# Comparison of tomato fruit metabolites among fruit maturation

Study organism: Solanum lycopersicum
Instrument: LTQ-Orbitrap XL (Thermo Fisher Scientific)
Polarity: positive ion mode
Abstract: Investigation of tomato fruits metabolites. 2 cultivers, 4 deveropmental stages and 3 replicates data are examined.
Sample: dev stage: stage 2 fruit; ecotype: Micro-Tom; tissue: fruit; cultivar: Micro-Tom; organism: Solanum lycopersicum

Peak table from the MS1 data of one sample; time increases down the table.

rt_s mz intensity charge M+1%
1525 1421.397 6.2e4 - -
1525 1421.064 6.0e4 - -
1525 1065.388 5.8e4 3 113
1525 1077.069 5.8e4 - -
1525 719.022 4.9e4 - -
1525 1065.280 4.6e4 - -
1525 556.263 4.2e4 - -
1525 1066.704 3.9e4 - -
1526 417.336 7.9e4 - -
1526 575.755 7.9e4 2 46
1526 577.825 6.4e4 - -
1526 1065.343 6.0e4 3 206
1526 577.791 5.9e4 - -
1526 189.743 4.7e4 - -
1526 1094.077 4.4e4 - -
1526 1001.548 4.1e4 - -
1528 1092.071 2.8e5 2 111
1528 119.340 2.2e5 - -
1528 905.501 1.9e5 - -
1528 266.388 1.5e5 2 22
1528 327.274 9.0e4 - -
1528 118.729 8.8e4 - -
1528 1066.434 6.8e4 - -
1528 904.471 6.5e4 - -
1528 100.279 5.9e4 - -
1528 577.699 5.6e4 - -
1528 1227.602 5.3e4 1 70
1528 371.316 5.2e4 - -
1528 189.725 4.2e4 - -
1529 119.452 1.4e5 - -
1529 1066.617 1.1e5 - -
1529 266.638 8.9e4 - -
1529 460.272 7.4e4 - -
1529 198.763 7.1e4 - -
1529 1420.730 7.0e4 1 46
1529 1066.652 6.4e4 - -
1529 920.522 6.4e4 1 70
1529 327.288 6.0e4 - -
1529 533.277 5.1e4 - -
1529 577.685 4.9e4 - -
1529 1426.406 4.7e4 - -
1529 189.728 4.5e4 - -
1529 1065.760 4.2e4 - -
1529 1065.316 4.1e4 - -
1529 1084.524 3.9e4 2 120
1530 1084.070 1.2e5 2 122
1530 1066.486 1.0e5 - -
1530 993.035 9.7e4 2 136
1530 984.519 8.7e4 1 75
1530 1077.526 6.8e4 2 133
1530 561.239 6.4e4 - -
1530 1092.003 6.2e4 2 149
1530 577.874 5.9e4 - -
1530 577.850 5.3e4 - -
1530 1119.030 5.2e4 - -
1530 1097.534 5.0e4 1 78
1530 189.735 5.0e4 - -
1530 189.740 4.9e4 - -
1530 1065.330 4.3e4 3 285
1530 189.715 4.2e4 - -
1530 189.755 4.0e4 - -
1530 577.779 3.8e4 - -
1532 122.343 1.4e5 - -
1532 568.259 9.9e4 2 48
1532 577.884 5.3e4 - -
1532 579.364 4.6e4 - -
1532 1065.805 3.8e4 - -
1533 122.399 2.2e5 - -
1533 578.424 1.1e5 1 43
1533 903.468 6.2e4 - -
1533 577.898 5.0e4 - -
1533 567.767 5.0e4 - -
1533 599.415 4.0e4 - -
1534 559.733 2.1e5 - -
1534 555.260 2.0e5 2 61
1534 1050.051 1.5e5 2 129
1534 575.254 1.2e5 - -
1534 542.292 1.2e5 - -
1534 115.039 7.5e4 - -
1534 198.765 7.4e4 - -
1534 544.236 6.2e4 - -
1534 1086.578 5.4e4 - -
1534 189.737 5.4e4 - -
1534 583.742 5.3e4 - -
1534 271.081 5.0e4 - -
1534 1034.505 4.7e4 1 70
1534 1091.581 4.5e4 - -
1534 189.746 4.5e4 - -
1534 189.758 4.2e4 - -
1534 101.060 4.1e4 - -
1534 472.243 4.0e4 - -
1534 189.767 4.0e4 - -
1534 723.685 3.9e4 - -
1534 761.468 3.8e4 - -
1534 452.753 3.8e4 - -
1535 451.759 3.1e5 2 35
1535 370.733 3.0e5 2 45
1535 487.166 2.8e5 1 22
1535 1059.055 2.6e5 2 130
1535 560.237 2.5e5 - -
1535 619.208 2.2e5 1 27
1535 561.256 2.0e5 - -
1535 259.081 1.7e5 1 13
1535 241.071 1.2e5 - -
1535 289.706 1.1e5 2 36
1535 327.265 9.5e4 - -
1535 289.092 6.8e4 - -
1535 545.758 6.3e4 2 67
1535 464.230 5.2e4 2 61
1535 577.748 4.8e4 - -
1535 198.013 4.3e4 - -
1535 189.752 4.3e4 - -
1535 118.619 4.1e4 - -
1535 189.718 4.0e4 - -
1537 528.771 2.0e5 2 44
1537 710.447 1.1e5 1 50
1537 115.174 7.7e4 - -
1537 327.271 7.3e4 - -
1537 539.301 6.7e4 2 56
1537 144.601 6.4e4 - -
1537 569.242 5.0e4 2 78
1537 189.749 4.7e4 - -
1537 545.241 4.2e4 - -
1537 1119.531 3.9e4 2 81
1537 258.639 3.8e4 - -
1538 540.309 1.7e5 2 54
1538 355.727 1.4e5 2 56
1538 539.762 5.1e4 2 79
1538 189.732 5.0e4 - -
1538 189.721 4.6e4 - -
1538 457.144 4.5e4 - -
1538 118.675 4.2e4 - -
1539 536.758 1.4e5 2 46
1539 559.756 7.1e4 - -
1539 526.280 6.7e4 2 51
1539 327.278 6.4e4 - -
1539 526.313 6.0e4 2 58
1539 1035.056 5.3e4 - -
1539 358.171 5.0e4 - -
1539 1034.599 4.8e4 - -
1540 526.305 1.1e5 - -
1540 613.302 4.2e4 2 86
1540 295.108 4.0e4 - -
1543 576.389 1.5e5 1 33
1543 155.107 5.6e4 - -
1544 459.264 7.8e4 2 55
1544 414.337 4.7e4 - -
1544 197.117 3.9e4 - -
1546 1001.548 7.0e4 2 124
1546 1092.557 6.8e4 1 58
1547 636.411 2.1e5 1 38
1547 555.296 1.8e5 2 52
1547 493.301 4.5e4 - -
1547 474.358 4.1e4 - -
1549 100.279 2.2e5 - -
1549 100.391 1.1e5 - -
1550 901.482 1.3e5 - -
1552 230.175 9.0e4 - -
1552 1086.082 9.0e4 1 27
1552 212.164 5.0e4 - -
1552 1086.583 4.2e4 - -
1552 198.769 4.2e4 - -
1553 1047.537 4.7e4 1 76
1554 1070.575 1.8e5 1 59
1554 873.486 5.8e4 - -
1556 1085.579 6.0e4 - -
1560 680.400 3.0e5 1 39
1560 577.291 2.1e5 2 51
1560 518.348 5.4e4 1 48
1562 1136.549 1.2e5 1 58
1568 540.947 6.5e4 - -
1568 652.406 4.2e4 - -
1570 1049.553 2.5e5 1 55
1570 740.458 2.4e5 1 43
1570 909.612 1.2e5 2 58
1570 909.362 1.2e5 2 75
1570 909.111 5.6e4 - -
1573 100.389 2.0e5 - -
1573 938.532 1.8e5 1 45
1573 100.500 9.5e4 - -
1573 1019.559 9.1e4 2 107
1573 533.301 4.3e4 2 39
1573 1048.569 4.2e4 - -
1573 844.381 4.2e4 1 51
1580 811.266 1.7e5 1 43
1580 177.034 4.7e4 - -
1580 1033.558 4.5e4 - -
1584 606.302 3.8e4 - -
1586 1024.406 9.1e4 2 64
1586 1024.156 6.2e4 2 154
1586 211.133 4.0e4 - -
1586 1023.905 3.8e4 - -
1588 532.293 4.2e4 2 42
1590 163.039 1.1e5 - -
1590 661.155 5.9e4 1 41
1590 379.573 5.9e4 2 46
1590 590.405 4.7e4 1 37
1590 1046.553 4.6e4 1 51
1594 216.196 5.7e4 - -
1596 1348.675 4.0e4 1 96
